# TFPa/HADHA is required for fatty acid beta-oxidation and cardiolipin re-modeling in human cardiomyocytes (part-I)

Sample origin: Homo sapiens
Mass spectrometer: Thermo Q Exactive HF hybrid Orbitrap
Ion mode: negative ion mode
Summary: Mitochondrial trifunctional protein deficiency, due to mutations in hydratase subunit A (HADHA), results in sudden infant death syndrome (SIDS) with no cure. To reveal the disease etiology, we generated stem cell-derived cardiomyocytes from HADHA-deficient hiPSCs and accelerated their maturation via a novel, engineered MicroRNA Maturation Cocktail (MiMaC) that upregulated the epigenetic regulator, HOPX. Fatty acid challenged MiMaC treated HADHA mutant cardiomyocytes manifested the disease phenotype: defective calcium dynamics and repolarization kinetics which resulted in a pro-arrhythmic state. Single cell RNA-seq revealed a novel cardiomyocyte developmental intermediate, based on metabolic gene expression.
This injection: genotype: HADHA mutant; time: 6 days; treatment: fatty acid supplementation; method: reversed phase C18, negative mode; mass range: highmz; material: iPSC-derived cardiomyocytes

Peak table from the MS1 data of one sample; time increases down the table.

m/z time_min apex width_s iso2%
1939.3126 4.73 4.9e4 3 69
1622.0492 4.73 4.8e4 4 -
1880.3688 4.73 4.6e4 3 -
1865.8798 4.73 4.5e4 2 -
1426.0284 4.73 3.7e4 3 79
1551.5869 4.73 3.1e4 2 -
1373.9141 4.73 2.8e4 2 -
1728.1821 4.73 1.9e4 1 -
1873.3624 4.73 1.9e4 2 -
1909.3699 4.73 1.8e4 3 -
1739.2029 4.73 1.7e4 2 -
1490.5887 4.73 2.1e4 3 -
1386.9226 4.73 2.1e4 2 -
1738.7029 4.73 1.9e4 3 84
1860.3585 4.73 1.8e4 3 -
1475.5959 4.74 1.4e5 2 -
1467.1162 4.74 1.4e5 4 40
1479.1178 4.74 1.2e5 3 45
1474.1039 4.74 6.7e4 2 -
1554.1123 4.74 6.3e4 3 -
1880.8655 4.74 5.0e4 2 39
1513.6082 4.74 4.4e4 2 69
1865.3780 4.74 4.1e4 2 -
1402.0452 4.74 3.4e4 2 63
1540.5595 4.74 3.3e4 2 -
1392.0088 4.74 2.9e4 2 -
1890.3880 4.74 2.6e4 2 -
1930.8655 4.74 2.5e4 3 -
1890.8851 4.74 2.4e4 3 -
1486.6180 4.74 2.4e4 2 -
1826.8776 4.74 2.3e4 2 -
1943.8564 4.74 2.1e4 4 -
1931.3584 4.74 2.1e4 3 58
1451.0756 4.74 2.0e4 2 -
1354.0033 4.74 1.9e4 2 -
1851.3794 4.74 1.9e4 2 -
1896.3704 4.74 1.9e4 3 54
1416.8304 4.74 1.9e4 3 -
1907.8702 4.74 1.8e4 3 75
1850.8685 4.74 1.8e4 1 -
1500.6073 4.74 5.2e4 2 -
1588.1198 4.74 4.8e4 2 -
1543.1462 4.74 4.5e4 3 -
1881.3686 4.74 3.9e4 2 58
1514.0380 4.74 3.6e4 3 -
1525.6174 4.74 3.5e4 2 -
1869.3635 4.74 3.2e4 2 -
1918.8604 4.74 2.9e4 3 -
1455.0895 4.74 2.8e4 2 -
1907.3655 4.74 2.7e4 3 -
1831.3515 4.74 2.5e4 2 -
1518.6133 4.74 2.3e4 2 -
1942.3355 4.74 2.2e4 3 -
1859.8547 4.74 2.1e4 2 -
1872.3673 4.74 2.0e4 3 -
1877.3842 4.74 2.0e4 3 -
1498.6153 4.74 1.9e4 2 -
1692.0361 4.74 2.5e4 3 60
1915.8751 4.74 2.2e4 3 -
1562.1220 4.74 2.7e4 2 -
1859.3576 4.74 2.5e4 2 -
1538.6189 4.74 2.4e4 2 -
1500.1109 4.75 4.7e4 2 -
1611.1028 4.75 3.8e4 2 -
1353.0031 4.75 2.3e4 3 -
1418.0241 4.75 1.9e4 3 -
1565.5913 4.75 1.8e4 3 -
1516.1830 4.75 1.7e4 1 -
1895.3586 4.75 1.7e4 2 -
1415.8266 4.75 2.3e4 3 -
1569.1634 4.75 1.9e4 2 -
1575.1196 4.75 1.9e4 4 -
1584.1104 4.75 1.8e4 3 -
1956.8580 4.75 1.7e4 3 -
1597.1262 4.75 6.9e4 5 30
1610.1017 4.75 3.9e4 2 -
1666.1117 4.75 3.6e4 3 76
1578.0904 4.75 2.5e4 4 -
1516.1134 4.75 2.3e4 2 -
1449.0787 4.75 2.2e4 1 -
1965.3271 4.75 1.7e4 4 86
1566.0626 4.76 1.4e5 4 -
1496.0906 4.76 1.3e5 2 51
1482.0755 4.76 5.9e4 2 43
1379.0129 4.76 3.7e4 2 46
1613.1083 4.76 1.7e4 1 -
1648.0663 4.76 3.7e4 1 -
1581.1355 4.76 1.9e4 2 -
1519.1534 4.77 3.1e4 2 -
1472.0523 4.77 3.0e4 1 -
1474.0474 4.77 2.7e4 1 93
1330.7678 4.77 1.9e4 2 -
1580.1189 4.77 1.8e4 2 -
1616.1545 4.77 1.3e5 2 54
1604.1214 4.77 4.8e4 5 43
1487.0304 4.77 3.0e4 1 34
1745.0723 4.77 2.7e4 1 93
1534.1079 4.77 3.7e4 5 -
1560.0372 4.77 2.5e4 2 -
1681.1250 4.77 2.2e4 2 -
